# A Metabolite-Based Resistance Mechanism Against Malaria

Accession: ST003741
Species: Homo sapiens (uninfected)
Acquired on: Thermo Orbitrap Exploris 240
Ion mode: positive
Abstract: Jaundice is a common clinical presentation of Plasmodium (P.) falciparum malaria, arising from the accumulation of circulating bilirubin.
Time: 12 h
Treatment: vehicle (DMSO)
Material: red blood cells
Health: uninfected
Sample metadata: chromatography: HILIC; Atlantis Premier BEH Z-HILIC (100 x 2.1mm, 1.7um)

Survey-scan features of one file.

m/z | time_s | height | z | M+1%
801.8910 | 1027 | 1.5e5 | - | -
889.1719 | 1027 | 1.5e5 | - | -
886.7619 | 1027 | 1.4e5 | - | -
802.5742 | 1027 | 1.4e5 | - | -
225.1263 | 1027 | 1.3e5 | - | -
844.9974 | 1028 | 3.0e5 | 1 | 71
758.3499 | 1028 | 3.0e5 | - | -
805.5287 | 1028 | 2.7e5 | - | -
795.2619 | 1028 | 2.6e5 | - | -
793.9980 | 1028 | 2.5e5 | - | -
802.5263 | 1028 | 2.2e5 | - | -
837.2196 | 1028 | 2.1e5 | - | -
893.7024 | 1028 | 2.0e5 | - | -
88.5738 | 1028 | 1.9e5 | - | -
896.4664 | 1028 | 1.9e5 | - | -
836.4402 | 1028 | 1.8e5 | - | -
305.3026 | 1028 | 1.3e5 | - | -
882.5198 | 1028 | 1.3e5 | - | -
849.4400 | 1028 | 1.2e5 | - | -
888.2915 | 1029 | 3.5e5 | - | -
723.1916 | 1029 | 3.3e5 | - | -
894.2310 | 1029 | 3.2e5 | - | -
837.9972 | 1029 | 3.1e5 | 2 | 84
890.1169 | 1029 | 2.9e5 | - | -
758.7004 | 1029 | 2.7e5 | - | -
887.2323 | 1029 | 2.2e5 | - | -
896.2916 | 1029 | 2.1e5 | - | -
88.5679 | 1029 | 2.0e5 | - | -
886.4075 | 1029 | 1.6e5 | - | -
799.0522 | 1030 | 4.1e5 | - | -
800.2598 | 1030 | 4.0e5 | - | -
841.9993 | 1030 | 4.0e5 | - | -
794.5781 | 1030 | 3.9e5 | - | -
858.3375 | 1030 | 3.9e5 | - | -
794.7876 | 1030 | 3.8e5 | - | -
759.1504 | 1030 | 3.3e5 | - | -
756.3500 | 1030 | 3.1e5 | - | -
758.2510 | 1030 | 2.9e5 | - | -
839.2243 | 1030 | 2.6e5 | 3 | 91
756.9505 | 1030 | 2.5e5 | - | -
723.4310 | 1030 | 2.3e5 | - | -
888.8222 | 1030 | 2.3e5 | - | -
857.7689 | 1030 | 2.1e5 | - | -
805.4764 | 1030 | 2.1e5 | - | -
837.8317 | 1030 | 2.1e5 | - | -
759.9474 | 1030 | 2.0e5 | - | -
779.8818 | 1030 | 2.0e5 | - | -
801.1006 | 1030 | 1.9e5 | - | -
757.0508 | 1031 | 5.9e5 | - | -
839.4981 | 1031 | 4.3e5 | - | -
843.0542 | 1031 | 2.7e5 | - | -
896.5244 | 1031 | 2.4e5 | - | -
836.3315 | 1031 | 2.2e5 | - | -
892.7630 | 1031 | 2.2e5 | - | -
888.4670 | 1031 | 1.9e5 | - | -
714.6413 | 1031 | 1.9e5 | - | -
836.9965 | 1031 | 1.6e5 | - | -
796.2622 | 1032 | 5.3e5 | - | -
794.6303 | 1032 | 3.9e5 | - | -
888.3500 | 1032 | 3.5e5 | - | -
885.5208 | 1032 | 3.3e5 | 1 | 63
805.6343 | 1032 | 3.0e5 | - | -
805.7401 | 1032 | 2.7e5 | - | -
848.1623 | 1032 | 2.2e5 | - | -
797.7360 | 1032 | 2.1e5 | - | -
887.9377 | 1032 | 2.1e5 | - | -
795.3660 | 1032 | 2.1e5 | - | -
850.5581 | 1032 | 2.0e5 | - | -
850.6689 | 1032 | 1.9e5 | - | -
756.5001 | 1032 | 1.9e5 | - | -
839.9989 | 1032 | 1.8e5 | - | -
722.2868 | 1032 | 1.7e5 | - | -
793.2084 | 1032 | 1.6e5 | - | -
888.6454 | 1032 | 1.5e5 | - | -
896.8776 | 1032 | 1.3e5 | - | -
838.9424 | 1033 | 4.5e5 | - | -
794.6829 | 1033 | 4.3e5 | - | -
846.9404 | 1033 | 3.6e5 | - | -
799.8392 | 1033 | 3.4e5 | - | -
894.5251 | 1033 | 2.8e5 | - | -
795.4196 | 1033 | 2.6e5 | - | -
888.5257 | 1033 | 2.4e5 | - | -
805.8472 | 1033 | 2.1e5 | - | -
893.7612 | 1033 | 2.1e5 | 1 | 70
890.2330 | 1033 | 2.0e5 | - | -
845.7709 | 1033 | 1.8e5 | - | -
93.4945 | 1033 | 1.8e5 | - | -
805.7910 | 1033 | 1.7e5 | - | -
848.2183 | 1033 | 1.7e5 | - | -
74.0599 | 1033 | 1.7e5 | - | -
838.9687 | 1033 | 1.6e5 | - | -
759.9979 | 1033 | 1.5e5 | - | -
882.4647 | 1034 | 4.5e5 | - | -
889.7041 | 1034 | 4.4e5 | - | -
839.1086 | 1034 | 3.9e5 | 1 | 66
837.9405 | 1034 | 3.9e5 | - | -
892.9380 | 1034 | 3.5e5 | - | -
838.6647 | 1034 | 3.3e5 | 3 | 135
721.4782 | 1034 | 3.2e5 | - | -
794.0500 | 1034 | 3.0e5 | - | -
796.6845 | 1034 | 3.0e5 | - | -
801.2061 | 1034 | 2.9e5 | - | -
813.1624 | 1034 | 2.6e5 | - | -
843.3318 | 1034 | 2.6e5 | - | -
779.3352 | 1034 | 2.6e5 | - | -
893.5874 | 1034 | 2.0e5 | - | -
760.1468 | 1034 | 2.0e5 | - | -
839.8319 | 1034 | 2.0e5 | - | -
795.5249 | 1034 | 1.8e5 | - | -
845.1625 | 1034 | 1.7e5 | - | -
801.5221 | 1034 | 1.4e5 | - | -
88.5855 | 1034 | 1.1e5 | - | -
891.6461 | 1035 | 3.8e5 | - | -
796.4738 | 1035 | 3.8e5 | - | -
838.0522 | 1035 | 3.0e5 | - | -
798.9987 | 1035 | 2.9e5 | - | -
846.8292 | 1035 | 2.7e5 | - | -
837.8864 | 1035 | 2.7e5 | - | -
887.2903 | 1035 | 2.3e5 | - | -
887.4094 | 1035 | 2.3e5 | - | -
850.6136 | 1035 | 1.9e5 | - | -
896.8210 | 1035 | 1.7e5 | - | -
93.4636 | 1035 | 1.6e5 | - | -
758.7498 | 1035 | 1.4e5 | - | -
836.1618 | 1035 | 1.3e5 | 3 | 164
779.6996 | 1035 | 3.4e5 | - | -
896.6417 | 1035 | 3.0e5 | - | -
885.7990 | 1035 | 3.0e5 | - | -
798.7372 | 1035 | 2.8e5 | - | -
893.8187 | 1035 | 2.7e5 | - | -
688.5016 | 1035 | 2.6e5 | - | -
756.4501 | 1035 | 2.3e5 | - | -
798.6846 | 1035 | 2.2e5 | - | -
892.8194 | 1035 | 2.2e5 | - | -
721.0482 | 1035 | 2.1e5 | - | -
845.1061 | 1035 | 1.9e5 | - | -
758.1513 | 1035 | 1.8e5 | 2 | 106
839.3859 | 1035 | 1.5e5 | 3 | 233
93.5007 | 1035 | 1.4e5 | - | -
88.5504 | 1035 | 1.3e5 | - | -
800.3666 | 1036 | 3.9e5 | 1 | 43
887.8799 | 1036 | 3.2e5 | - | -
800.0491 | 1036 | 3.1e5 | - | -
889.5267 | 1036 | 2.8e5 | - | -
796.5267 | 1036 | 2.7e5 | - | -
756.4002 | 1036 | 2.3e5 | - | -
858.2808 | 1036 | 2.1e5 | - | -
760.3989 | 1036 | 1.6e5 | - | -
758.4001 | 1036 | 1.6e5 | - | -
836.3847 | 1036 | 1.5e5 | - | -
850.3921 | 1037 | 4.7e5 | - | -
721.0963 | 1037 | 2.9e5 | - | -
794.5771 | 1037 | 2.7e5 | - | -
885.6318 | 1037 | 2.7e5 | - | -
847.9967 | 1037 | 1.9e5 | - | -
896.7611 | 1037 | 1.8e5 | - | -
88.5796 | 1037 | 1.7e5 | - | -
813.2140 | 1037 | 1.6e5 | - | -
801.7335 | 1037 | 1.3e5 | - | -
842.2774 | 1038 | 5.6e5 | - | -
844.3854 | 1038 | 4.0e5 | - | -
857.4684 | 1038 | 3.8e5 | - | -
844.8294 | 1038 | 3.4e5 | - | -
846.7177 | 1038 | 3.2e5 | - | -
802.2598 | 1038 | 2.9e5 | - | -
885.6863 | 1038 | 2.4e5 | - | -
779.7908 | 1038 | 2.3e5 | - | -
888.9979 | 1038 | 2.1e5 | - | -
890.1750 | 1038 | 2.1e5 | - | -
886.1141 | 1038 | 1.8e5 | - | -
760.2990 | 1038 | 1.6e5 | - | -
838.1087 | 1039 | 5.3e5 | - | -
889.8810 | 1039 | 5.1e5 | - | -
857.1677 | 1039 | 2.8e5 | 1 | 72
839.1658 | 1039 | 2.6e5 | 2 | 105
840.8887 | 1039 | 2.6e5 | - | -
893.6451 | 1039 | 2.2e5 | - | -
844.9410 | 1039 | 2.1e5 | - | -
888.9378 | 1039 | 2.1e5 | - | -
887.8209 | 1039 | 2.0e5 | - | -
793.8931 | 1039 | 2.0e5 | - | -
757.7027 | 1039 | 1.9e5 | - | -
802.0495 | 1039 | 1.7e5 | - | -
839.2242 | 1039 | 1.5e5 | - | -
846.9968 | 1039 | 1.5e5 | - | -
888.8813 | 1039 | 1.5e5 | - | -
757.8013 | 1039 | 1.5e5 | - | -
98.9744 | 1039 | 1.4e5 | - | -
756.3011 | 1039 | 1.4e5 | - | -
886.2931 | 1039 | 1.2e5 | - | -
149.9525 | 1039 | 9.8e4 | - | -
723.2875 | 1040 | 3.1e5 | - | -
800.6292 | 1040 | 3.1e5 | - | -
758.4505 | 1040 | 2.9e5 | - | -
723.2397 | 1040 | 2.8e5 | - | -
885.5772 | 1040 | 2.6e5 | - | -
888.4101 | 1040 | 2.3e5 | - | -
795.4720 | 1040 | 2.2e5 | - | -
723.4789 | 1040 | 2.1e5 | - | -
846.6074 | 1040 | 2.1e5 | - | -
886.4667 | 1040 | 2.0e5 | - | -
896.7018 | 1040 | 2.0e5 | - | -
190.9790 | 1040 | 1.8e5 | - | -
894.8201 | 1040 | 1.8e5 | - | -
845.3325 | 1040 | 1.6e5 | - | -
757.9005 | 1040 | 1.1e5 | - | -
894.2888 | 1041 | 3.4e5 | - | -
888.7621 | 1041 | 2.4e5 | - | -
892.8798 | 1041 | 2.0e5 | - | -
844.8858 | 1041 | 1.7e5 | - | -
848.0506 | 1041 | 1.6e5 | - | -
793.2616 | 1041 | 1.6e5 | - | -
754.8488 | 1041 | 1.4e5 | - | -
838.4432 | 1041 | 1.4e5 | - | -
805.8980 | 1041 | 1.1e5 | - | -
857.2679 | 1042 | 3.6e5 | - | -
839.2777 | 1042 | 3.2e5 | - | -
843.1646 | 1042 | 2.1e5 | - | -
840.8325 | 1042 | 1.8e5 | - | -
887.1743 | 1042 | 1.7e5 | - | -
794.3670 | 1043 | 2.0e5 | - | -
892.7634 | 1043 | 1.5e5 | - | -
813.1091 | 1043 | 1.5e5 | - | -
885.4081 | 1043 | 1.4e5 | - | -
800.1518 | 1043 | 1.4e5 | - | -
840.0530 | 1043 | 1.4e5 | - | -
98.9810 | 1043 | 1.0e5 | - | -
837.0531 | 1044 | 2.1e5 | - | -
892.3517 | 1044 | 1.9e5 | - | -
887.1136 | 1044 | 1.7e5 | - | -
794.4732 | 1044 | 1.3e5 | - | -
721.1925 | 1045 | 3.5e5 | - | -
891.8220 | 1045 | 2.7e5 | - | -
845.0523 | 1045 | 2.4e5 | - | -
857.7696 | 1045 | 1.8e5 | - | -
847.0514 | 1045 | 1.6e5 | - | -
759.1496 | 1045 | 1.3e5 | - | -
780.0633 | 1045 | 7.7e4 | - | -
888.4687 | 1046 | 1.8e5 | - | -
795.9995 | 1046 | 1.6e5 | - | -
886.1747 | 1046 | 1.1e5 | - | -
887.8808 | 1046 | 1.4e5 | - | -
843.3317 | 1046 | 1.4e5 | - | -
723.1921 | 1046 | 1.3e5 | - | -
813.2658 | 1046 | 1.2e5 | - | -
192.9759 | 1046 | 1.2e5 | - | -
846.4430 | 1046 | 1.2e5 | - | -
890.2922 | 1047 | 1.1e5 | - | -
758.7479 | 1047 | 1.1e5 | - | -
793.7876 | 1047 | 1.1e5 | - | -
838.8332 | 1048 | 1.6e5 | - | -
893.5873 | 1048 | 9.4e4 | - | -
842.8883 | 1048 | 9.0e4 | - | -
90.0912 | 1049 | 1.1e5 | - | -
837.9421 | 1049 | 1.1e5 | - | -
857.8694 | 1049 | 9.9e4 | - | -
800.4718 | 1049 | 7.4e4 | - | -
72.0807 | 1050 | 2.9e5 | - | -
182.1650 | 1050 | 1.2e5 | - | -
116.1068 | 1050 | 1.2e5 | - | -
896.4679 | 1050 | 8.7e4 | - | -
887.9373 | 1050 | 7.5e4 | - | -
374.3009 | 1050 | 7.3e4 | - | -
156.1494 | 1050 | 7.2e4 | - | -
144.1381 | 1050 | 6.1e4 | - | -
844.4989 | 1051 | 9.9e4 | - | -
194.1173 | 1053 | 2.9e5 | - | -
893.3529 | 1053 | 6.8e4 | - | -
798.1050 | 1053 | 6.7e4 | - | -
113.1071 | 1054 | 5.0e5 | 1 | 7
102.1275 | 1055 | 3.6e5 | - | -
139.1228 | 1055 | 2.5e5 | 1 | 8
184.1806 | 1055 | 2.2e5 | 1 | 13
157.1333 | 1055 | 1.3e5 | - | -
842.6666 | 1055 | 6.7e4 | - | -
115.1228 | 1056 | 5.6e5 | 1 | 7
143.1541 | 1056 | 1.3e5 | - | -
117.1385 | 1056 | 7.7e4 | - | -
167.1541 | 1057 | 1.7e5 | 1 | 13
118.0861 | 1059 | 2.8e5 | 1 | 8
113.1072 | 1061 | 4.8e5 | - | -
194.1174 | 1068 | 2.6e5 | - | -
113.1072 | 1072 | 3.6e5 | - | -
194.1173 | 1085 | 2.0e5 | - | -
111.0915 | 1093 | 5.6e5 | - | -
115.1228 | 1093 | 3.2e5 | - | -
111.0914 | 1116 | 4.3e5 | - | -
194.1172 | 1138 | 1.6e5 | - | -
194.1172 | 1150 | 1.4e5 | - | -
60.0443 | 1155 | 4.3e5 | - | -
60.0443 | 1160 | 4.2e5 | - | -
60.0443 | 1164 | 4.4e5 | - | -
194.1172 | 1165 | 1.6e5 | - | -
194.1172 | 1181 | 1.6e5 | - | -
75.0999 | 1187 | 2.8e5 | - | -
74.0977 | 1188 | 6.7e4 | - | -
194.1172 | 1192 | 1.7e5 | - | -
